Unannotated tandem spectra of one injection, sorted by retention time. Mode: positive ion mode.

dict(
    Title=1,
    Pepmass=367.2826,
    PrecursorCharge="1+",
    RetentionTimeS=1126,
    MZ=[81.0800,95.0621,97.1142,109.0927,121.0559,123.1011,135.0802,149.0811,151.1021,163.1236,247.2023,265.2166,275.2122,293.2288,311.1582,321.2569,339.2238,349.2499],
    i=[11,20,10,14,17,9,19,16,9,10,39,100,18,23,33,14,9,29]
)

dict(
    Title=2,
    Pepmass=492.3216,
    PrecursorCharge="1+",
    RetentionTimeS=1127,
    MZ=[385.3033,386.2786,403.1504,418.2555,419.2162,421.2780,422.2878,433.2586,435.2323,436.2231,455.3820,456.3524,457.4256,474.3437,475.3022,476.0894,483.5792],
    i=[5,2,7,4,8,5,4,3,6,33,9,12,6,21,100,4,3]
)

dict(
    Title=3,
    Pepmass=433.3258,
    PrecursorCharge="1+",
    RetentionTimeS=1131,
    MZ=[333.2211,345.1994,363.2414,377.2318,403.3080,415.3002,416.1984,433.3260],
    i=[100,3,68,3,17,26,3,27]
)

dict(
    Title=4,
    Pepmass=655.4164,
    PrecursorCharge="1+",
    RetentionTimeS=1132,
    MZ=[183.9814,259.0884,298.2573,341.3363,377.2610,519.2217,543.3434,581.3253,597.0058,599.2938,600.2908,625.5289,637.4073,638.1285],
    i=[7,20,10,3,2,4,3,11,4,41,4,4,100,20]
)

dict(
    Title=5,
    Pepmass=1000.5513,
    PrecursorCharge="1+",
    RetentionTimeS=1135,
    MZ=[265.1108,327.2009,339.7696,457.2162,475.2515,549.3235,569.3827,609.4086,741.3286,759.3969,793.3584,833.4698,964.4525,965.5287,982.4753,983.5095],
    i=[7,4,2,8,19,100,10,3,55,57,20,42,2,30,5,4]
)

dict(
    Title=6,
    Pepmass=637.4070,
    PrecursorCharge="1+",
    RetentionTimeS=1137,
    MZ=[188.0296,203.0598,259.1160,260.0862,379.1924,581.3517,582.3510,637.4093],
    i=[3,9,100,7,2,17,2,36]
)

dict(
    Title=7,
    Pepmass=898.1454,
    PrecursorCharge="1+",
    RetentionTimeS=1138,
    MZ=[93.0695,121.1006,139.1110,149.0955,177.0901,340.0031,542.1216],
    i=[3,14,15,2,4,100,3]
)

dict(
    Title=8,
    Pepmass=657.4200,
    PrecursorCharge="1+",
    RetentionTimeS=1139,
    MZ=[259.1645,260.1725,299.3467,341.3508,559.4807,583.4421,597.5965,599.1982,600.4878,601.4421,602.3938,611.3796,622.3596,623.4681,627.5269,639.3320,640.2610,641.3028],
    i=[4,4,5,5,3,8,7,5,6,14,4,9,6,3,12,100,42,3]
)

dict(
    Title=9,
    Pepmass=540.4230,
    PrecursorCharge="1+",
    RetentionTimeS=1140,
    MZ=[149.1194,195.0791,225.0685,270.3015,281.1306,282.0128,342.1778,343.2045,358.1844,359.1801,484.3730,492.4210,496.4469,497.3344,504.1120,522.3737,523.3711,540.4174],
    i=[3,32,12,4,92,3,11,3,81,3,3,5,5,4,3,61,32,100]
)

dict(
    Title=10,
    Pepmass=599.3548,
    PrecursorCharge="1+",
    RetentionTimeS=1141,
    MZ=[183.9806,259.1279,288.2269,307.1829,313.3041,339.2754,470.2312,487.1196,536.4517,539.2603,543.3292,553.3945,563.3494,569.3887,581.3203,582.2100,590.3689,591.0250],
    i=[4,24,3,3,23,4,5,6,3,3,16,4,7,3,77,100,6,3]
)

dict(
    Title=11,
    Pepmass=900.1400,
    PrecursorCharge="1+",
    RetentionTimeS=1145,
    MZ=[339.9293,341.0801,341.9346,498.1705,524.0709,525.1052,526.0842,542.1353,543.1804,544.1066,882.9941],
    i=[13,3,6,2,68,23,100,7,4,9,23]
)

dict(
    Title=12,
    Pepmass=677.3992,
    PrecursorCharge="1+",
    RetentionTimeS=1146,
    MZ=[184.0391,377.1904,604.4164,617.4353,621.4995,647.4796,659.6321,660.4548],
    i=[4,3,2,82,3,4,10,100]
)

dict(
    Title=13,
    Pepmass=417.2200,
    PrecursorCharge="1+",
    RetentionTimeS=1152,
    MZ=[119.0852,120.0885,121.0918,181.0343,203.1424,270.2780,289.2924,305.0926,329.2437,333.1603,343.1446,346.9727,361.1890,371.2123,389.2217,399.2068,399.3234,417.2162],
    i=[27,17,4,4,3,4,3,5,13,8,9,4,69,5,4,22,3,100]
)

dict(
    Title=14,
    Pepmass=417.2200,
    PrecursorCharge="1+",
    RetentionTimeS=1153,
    MZ=[119.0391,120.0355,121.0424,165.0135,288.2502,289.2517,296.0954,297.1049,305.1065,329.1357,333.1591,343.1359,347.2135,354.3106,361.1578,389.2154,398.3536,399.2279],
    i=[18,12,4,3,19,7,3,5,9,4,5,8,4,6,100,4,5,43]
)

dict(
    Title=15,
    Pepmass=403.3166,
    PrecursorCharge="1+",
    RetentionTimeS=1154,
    MZ=[143.0829,251.1411,303.2138,311.2303,315.2014,321.2170,329.1945,333.2266,343.1978,347.1596,367.2275,385.2506],
    i=[3,34,8,6,34,5,3,100,4,11,2,16]
)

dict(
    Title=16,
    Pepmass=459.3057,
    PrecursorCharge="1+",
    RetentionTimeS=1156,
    MZ=[264.1816,290.1651,292.2014,308.2596,311.1761,325.1830,339.1928,353.2155,366.2361,367.2416,383.2672,396.2560,399.1869,403.2111,413.2995,423.3252,441.2815,442.3063],
    i=[8,25,6,5,29,33,21,12,28,5,99,68,6,100,14,6,28,86]
)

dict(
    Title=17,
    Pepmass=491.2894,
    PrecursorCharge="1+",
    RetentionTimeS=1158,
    MZ=[165.0490,183.0186,193.0940,221.0932,239.0892,379.1765,389.2592,391.2107,399.2332,407.1779,417.1912,421.2973,435.2033,445.2105,447.2663,455.2541,473.2574],
    i=[2,10,15,37,28,2,3,4,3,2,25,4,100,2,13,17,71]
)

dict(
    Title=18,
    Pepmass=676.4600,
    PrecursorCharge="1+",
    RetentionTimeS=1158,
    MZ=[119.0851,120.0884,129.0899,133.0640,133.0865,151.0146,184.0726,328.3514,377.2337,384.2907,676.4600],
    i=[79,24,3,7,2,3,100,2,3,2,10]
)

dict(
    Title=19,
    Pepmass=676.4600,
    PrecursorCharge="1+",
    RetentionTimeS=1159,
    MZ=[183.9904,477.2130,529.3893,545.2642,546.2831,547.3128,563.2830,564.2573,585.4065,601.4034,602.4034,603.3632,604.1099,620.3195,641.4528,658.5837,659.4304,660.0498],
    i=[19,4,4,16,70,58,7,28,16,7,48,100,7,4,27,20,89,3]
)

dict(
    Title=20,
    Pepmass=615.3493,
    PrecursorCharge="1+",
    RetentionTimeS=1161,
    MZ=[259.1432,341.3403,395.2604,409.0481,415.3086,416.2887,517.4811,541.2708,559.2537,569.5091,571.0848,579.3168,580.2499,585.4819,597.3627,598.3694,599.0524,606.7754],
    i=[30,4,4,3,4,8,4,3,15,4,3,6,9,5,100,40,3,5]
)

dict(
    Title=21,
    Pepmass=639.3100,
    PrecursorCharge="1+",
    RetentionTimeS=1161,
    MZ=[219.1738,337.0230,338.0263,393.0851,394.0884,395.0907,469.1165,470.1201,471.1222,525.1793,526.1825,527.1852,527.2992,581.2415,582.2451,583.2476,583.3605,639.3130],
    i=[75,10,7,13,15,6,5,10,5,18,61,36,14,12,100,74,22,7]
)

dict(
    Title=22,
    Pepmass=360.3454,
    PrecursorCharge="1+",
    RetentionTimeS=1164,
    MZ=[122.1045,298.2801,299.2692,304.2512,305.3178,324.3062,342.2866,343.2642],
    i=[4,100,3,45,2,2,29,3]
)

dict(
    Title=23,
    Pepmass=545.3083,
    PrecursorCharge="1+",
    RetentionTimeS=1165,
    MZ=[183.0473,209.0768,235.0468,253.0765,291.1496,309.1589,323.2213,433.2463,471.2195,485.3180,489.2014,517.2617,526.3982,527.3041,528.3439],
    i=[3,3,4,4,3,5,6,6,10,11,38,7,2,100,70]
)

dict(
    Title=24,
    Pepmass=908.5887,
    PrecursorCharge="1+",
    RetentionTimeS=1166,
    MZ=[272.2198,645.1067,648.5294,650.7397,685.3643,723.5525,772.5800,836.0875,846.6144,852.5236,862.6191,864.6453,865.3626,872.6429,873.4621,879.5511,890.5024,891.6057],
    i=[35,14,39,13,14,21,14,12,16,15,12,12,12,29,48,14,100,73]
)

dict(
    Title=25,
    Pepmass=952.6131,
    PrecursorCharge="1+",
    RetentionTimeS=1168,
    MZ=[315.1227,681.5460,692.8204,716.3746,770.5601,811.5043,832.2349,867.6358,882.7686,892.6969,893.3883,896.7057,908.8338,909.6766,917.5311,918.4100,934.7155,935.7068],
    i=[16,11,16,13,11,13,14,45,10,11,18,35,29,13,22,11,100,91]
)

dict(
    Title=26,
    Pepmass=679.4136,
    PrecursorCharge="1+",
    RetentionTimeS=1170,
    MZ=[184.0144,401.2262,619.4588,623.3937,649.4999,661.5119,662.4870],
    i=[6,11,9,4,4,54,100]
)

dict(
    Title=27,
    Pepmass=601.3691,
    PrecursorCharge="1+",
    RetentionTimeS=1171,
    MZ=[201.0606,263.2785,265.2408,313.2904,319.2995,351.1778,401.1817,455.2598,527.4764,529.1667,545.2994,565.4101,566.3356,571.3386,582.7291,583.4061,584.3717,593.0664],
    i=[7,7,10,6,11,16,13,7,9,13,24,18,7,100,6,40,52,14]
)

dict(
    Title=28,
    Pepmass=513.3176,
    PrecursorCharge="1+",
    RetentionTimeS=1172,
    MZ=[135.0370,173.0802,191.0693,209.0809,221.0751,241.1187,265.1383,313.1919,341.1682,415.2371,421.2227,437.3171,457.2687,467.3702,469.3085,494.3893,495.3552,496.3630],
    i=[12,9,27,100,11,8,42,11,49,19,15,12,31,10,21,54,81,56]
)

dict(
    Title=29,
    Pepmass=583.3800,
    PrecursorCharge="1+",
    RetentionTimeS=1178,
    MZ=[163.1110,219.1733,337.0222,338.0255,339.0271,365.1944,393.0850,394.0880,395.0898,470.1194,471.1216,526.1817,527.1843,527.2984],
    i=[8,100,4,7,6,3,3,7,9,5,8,8,35,14]
)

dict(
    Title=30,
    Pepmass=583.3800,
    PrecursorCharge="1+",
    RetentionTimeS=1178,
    MZ=[219.1224,510.2549,526.1882,527.2194,566.3575],
    i=[100,2,11,67,2]
)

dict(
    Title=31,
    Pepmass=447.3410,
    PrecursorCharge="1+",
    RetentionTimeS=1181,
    MZ=[159.0680,289.2403,329.2014,347.2312,348.2482,359.2436,360.2307,391.2097,401.2075,409.2161,411.2775,417.2780,428.3472,429.3326,430.3140,431.1033,447.3392],
    i=[5,2,3,43,3,100,6,12,26,2,9,8,2,80,17,8,78]
)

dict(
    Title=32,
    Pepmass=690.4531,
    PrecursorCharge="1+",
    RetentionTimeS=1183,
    MZ=[505.2482,543.3196,561.2701,599.4363,617.2863,618.2650,655.3906,672.4607,673.4941,681.5923,682.4840],
    i=[10,14,98,18,100,4,11,7,14,16,3]
)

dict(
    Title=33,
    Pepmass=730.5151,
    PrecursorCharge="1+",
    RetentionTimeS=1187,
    MZ=[183.0292,184.0081,201.0533,255.1140,313.2011,392.2949,401.1924,455.2564,513.3563,529.2479,583.2975,641.4157,659.4938,695.4763,712.5105,713.4667],
    i=[4,3,10,30,57,10,23,40,100,6,2,12,19,2,10,24]
)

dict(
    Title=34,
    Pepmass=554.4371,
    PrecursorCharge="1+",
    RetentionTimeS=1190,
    MZ=[295.1512,324.1914,354.2058,372.2325,413.2607,536.4402,537.3832],
    i=[24,3,6,100,9,7,4]
)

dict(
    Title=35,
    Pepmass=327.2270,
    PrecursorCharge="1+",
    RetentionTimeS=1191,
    MZ=[133.0581,211.2081,215.1116,239.1195,243.2017,245.1030,251.0591,253.2069,267.1505,271.1206,281.1966,283.1346,284.2680,285.1646,291.2342,299.1783,308.2964,309.1992],
    i=[8,6,6,6,6,12,31,9,11,80,20,7,6,17,12,16,10,100]
)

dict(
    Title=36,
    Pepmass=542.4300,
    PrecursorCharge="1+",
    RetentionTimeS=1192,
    MZ=[149.0737,151.0901,195.0901,196.0880,197.0824,281.1328,282.1389,283.1351,311.1606,341.2113,358.2128,359.2019,360.1947,367.1821,493.3991,523.4487,524.3963,525.3701],
    i=[3,2,25,19,3,40,51,14,3,3,58,100,35,2,2,5,7,8]
)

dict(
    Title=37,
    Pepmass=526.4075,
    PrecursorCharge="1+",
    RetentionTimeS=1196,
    MZ=[195.1066,211.0793,267.1606,326.1876,341.3314,344.2207,345.2198,365.1947,385.2923,469.1478,470.1584,471.2343,507.4607,508.3564,509.4047],
    i=[2,7,5,8,3,100,2,2,19,5,18,6,2,22,15]
)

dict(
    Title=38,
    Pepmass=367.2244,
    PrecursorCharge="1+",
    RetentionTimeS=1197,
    MZ=[255.0408,283.0981,297.0988,311.1292,312.0299,325.1369,331.1921,339.1794,349.2182,367.2231],
    i=[17,3,6,100,3,4,2,18,17,4]
)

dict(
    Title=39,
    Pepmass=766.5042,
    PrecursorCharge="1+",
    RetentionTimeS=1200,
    MZ=[177.0352,184.0026,221.0556,247.1592,291.1933,309.1897,335.2585,625.5273,705.5613,706.4937,707.5897,731.3936,748.4644,749.5230],
    i=[100,5,5,2,10,5,5,15,3,27,2,3,7,74]
)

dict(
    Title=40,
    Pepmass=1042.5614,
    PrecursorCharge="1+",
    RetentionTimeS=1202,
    MZ=[289.1735,493.2792,573.3922,777.4413,857.4865,909.5820,927.5621,1025.5991],
    i=[16,51,13,100,25,5,6,11]
)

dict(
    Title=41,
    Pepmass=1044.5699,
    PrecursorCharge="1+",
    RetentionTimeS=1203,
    MZ=[289.1637,290.1043,493.3130,494.2433,495.2864,573.2823,574.3968,575.4023,777.3915,778.4517,779.4047,780.0325,858.5819,859.5499,911.4733,929.5057,1026.4252,1027.5621],
    i=[14,13,24,35,20,6,10,7,15,65,100,4,12,41,8,8,8,23]
)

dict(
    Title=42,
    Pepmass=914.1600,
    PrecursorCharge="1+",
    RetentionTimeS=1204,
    MZ=[339.9823,340.9786,342.0347,512.1095,538.1003,539.1177,540.1244,556.1277,557.4003,558.1640,897.0552],
    i=[10,3,4,2,66,29,100,8,3,9,17]
)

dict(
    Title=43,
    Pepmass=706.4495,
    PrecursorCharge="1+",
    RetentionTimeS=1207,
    MZ=[183.9744,185.0013,465.2820,521.3526,559.3564,565.4802,577.2419,578.2358,615.3219,632.5633,633.4312,646.4605,660.1362,662.4083,670.5273,671.4282,688.4797,689.4468],
    i=[100,8,4,21,10,14,89,4,8,4,11,4,6,4,10,9,43,37]
)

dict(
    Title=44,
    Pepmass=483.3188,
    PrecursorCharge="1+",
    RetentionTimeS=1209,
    MZ=[104.0254,357.2563,381.2139,383.2341,395.2188,422.1955,423.3513,427.2313,429.3153,437.3075,440.3782,447.3230,451.3063,453.3793,464.4783,465.3123,466.3197,483.3234],
    i=[13,5,10,36,100,13,13,35,3,5,4,55,5,8,4,80,16,79]
)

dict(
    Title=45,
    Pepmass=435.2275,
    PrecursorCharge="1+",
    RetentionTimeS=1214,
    MZ=[305.0702,323.0764,361.1189,379.1229,379.7490,417.2206],
    i=[5,19,26,100,4,13]
)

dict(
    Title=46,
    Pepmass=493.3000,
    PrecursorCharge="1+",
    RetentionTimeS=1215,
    MZ=[184.0683,324.1980,325.1914,362.1738,379.1912,380.1868,381.1743,418.2553,419.2449,435.2761,436.2780,437.2548,475.3311],
    i=[18,5,3,3,4,10,6,6,4,9,63,100,4]
)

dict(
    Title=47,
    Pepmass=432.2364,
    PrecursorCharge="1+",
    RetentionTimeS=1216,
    MZ=[98.9837,107.0256,121.0643,249.1449,250.1484,270.2779,271.2812,279.1539,288.2884,303.2292,316.3170,331.2227,332.2259,333.2383,349.2328,350.2362,361.2664,403.3168],
    i=[9,8,9,65,9,46,18,10,10,10,9,42,12,17,100,29,13,24]
)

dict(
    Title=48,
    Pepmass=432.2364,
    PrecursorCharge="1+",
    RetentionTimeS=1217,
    MZ=[270.2211,273.1825,288.2326,289.0818,316.2924,320.8144,331.2906,349.2121,350.2402,361.2239,375.4127,376.2312,387.2885,403.2907,404.3035,413.3584,414.2769,415.2374],
    i=[9,11,6,30,5,8,6,21,7,9,4,7,5,6,4,7,32,100]
)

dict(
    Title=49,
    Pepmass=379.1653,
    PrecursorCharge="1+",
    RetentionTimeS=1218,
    MZ=[136.9966,165.0464,251.0275,259.1705,267.0977,287.1345,305.0610,309.0258,319.1126,321.2020,323.0834,333.1569,343.1580,347.1877,360.2631,361.1611,362.1414,379.1658],
    i=[2,4,10,4,5,2,12,20,7,3,100,5,7,3,2,44,2,2]
)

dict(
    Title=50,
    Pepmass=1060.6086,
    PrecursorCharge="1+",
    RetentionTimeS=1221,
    MZ=[251.2041,265.2057,325.1335,493.3166,535.2925,549.3210,609.4352,777.5911,779.6248,793.4888,819.4526,833.4826,834.3496,875.6529,999.7382,1014.7550,1042.8363,1043.6025],
    i=[7,10,2,5,22,30,5,6,2,3,100,95,3,2,3,2,10,21]
)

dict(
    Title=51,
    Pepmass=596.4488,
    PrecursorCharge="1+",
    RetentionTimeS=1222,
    MZ=[140.9929,237.0678,281.1031,293.1322,304.2423,337.1732,338.1604,414.2319,455.3298,510.4571,578.3334,579.3148],
    i=[3,7,21,4,3,100,3,32,7,2,8,4]
)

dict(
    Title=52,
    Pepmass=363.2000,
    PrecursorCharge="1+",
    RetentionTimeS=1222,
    MZ=[251.0459,289.0613,307.1081,327.2280,363.2040],
    i=[52,1,41,33,100]
)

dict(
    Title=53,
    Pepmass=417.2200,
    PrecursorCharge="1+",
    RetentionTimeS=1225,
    MZ=[119.0373,120.0448,121.0335,129.0284,157.0310,165.0337,288.2763,297.1772,305.1048,315.2191,329.1422,335.3282,347.2519,361.1510,389.2107,398.3348,399.2602,400.2225],
    i=[47,37,10,46,18,14,13,21,18,17,17,13,9,100,50,8,84,9]
)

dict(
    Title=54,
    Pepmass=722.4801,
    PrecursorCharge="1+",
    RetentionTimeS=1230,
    MZ=[177.0362,221.1308,291.1622,309.1390,335.2203,364.2674,661.3883,662.5061,704.5714,705.4863],
    i=[100,3,8,3,5,3,2,18,6,72]
)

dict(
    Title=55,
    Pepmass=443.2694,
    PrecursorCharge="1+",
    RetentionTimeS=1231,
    MZ=[270.2223,288.2568,289.2097,316.2125,317.1235,331.1463,368.2062,369.2226,373.1710,386.2257,387.1989,388.2075,397.2674,415.2295,424.3701,425.2959,426.2457,443.2741],
    i=[3,12,3,3,2,3,2,5,2,6,100,8,3,3,4,33,4,74]
)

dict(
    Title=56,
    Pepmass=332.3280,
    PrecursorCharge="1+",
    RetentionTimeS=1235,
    MZ=[91.0561,122.0405,240.2308,241.1377,261.1482,270.2999,276.0593,284.2704,288.0499,296.2173,313.2280,314.2419,315.1671],
    i=[9,53,100,3,3,6,3,52,3,3,4,48,4]
)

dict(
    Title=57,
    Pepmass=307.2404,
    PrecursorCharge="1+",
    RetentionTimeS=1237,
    MZ=[145.0735,195.0880,201.1618,249.1601,251.0813,251.7607,289.2140,290.3299],
    i=[18,15,62,3,100,4,7,3]
)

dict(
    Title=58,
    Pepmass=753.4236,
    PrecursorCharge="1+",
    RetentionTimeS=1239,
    MZ=[339.8961,361.3356,362.2842,364.2673,365.3141,379.3302,390.3507,392.2680,393.2816,612.5848,655.5784,697.3917,707.4255,717.3869,718.4433,723.4694,735.4738,736.4947],
    i=[18,36,9,3,5,100,3,27,27,5,11,4,5,4,3,4,40,37]
)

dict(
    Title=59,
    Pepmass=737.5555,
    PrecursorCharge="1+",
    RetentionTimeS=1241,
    MZ=[263.1885,472.2008,495.4502,552.5031,594.3922,601.3591,639.5524,667.3918,676.3897,677.4772,681.4346,691.5113,693.3993,701.5456,702.5161,707.5997,719.4147,720.5119],
    i=[34,9,10,26,9,9,32,11,9,10,31,9,21,14,13,16,100,94]
)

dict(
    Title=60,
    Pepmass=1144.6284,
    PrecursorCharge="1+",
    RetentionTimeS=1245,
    MZ=[289.1866,325.2401,327.1873,457.3161,493.2778,573.3818,595.4310,609.4000,741.4989,839.5348,857.5560,879.4708,909.5422,1011.6257,1029.6799,1126.9962,1127.6581,1128.4932],
    i=[9,4,3,6,4,6,15,8,10,17,29,60,17,7,12,17,100,3]
)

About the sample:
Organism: Homo sapiens
Instrument: LTQ Orbitrap Velos
Preparation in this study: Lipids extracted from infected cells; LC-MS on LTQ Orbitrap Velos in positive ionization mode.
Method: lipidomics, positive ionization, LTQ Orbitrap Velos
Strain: 2B4
Material: cells
Dose: MOI 5
Time: 24 h post-infection
Treatment: mock infection
Study: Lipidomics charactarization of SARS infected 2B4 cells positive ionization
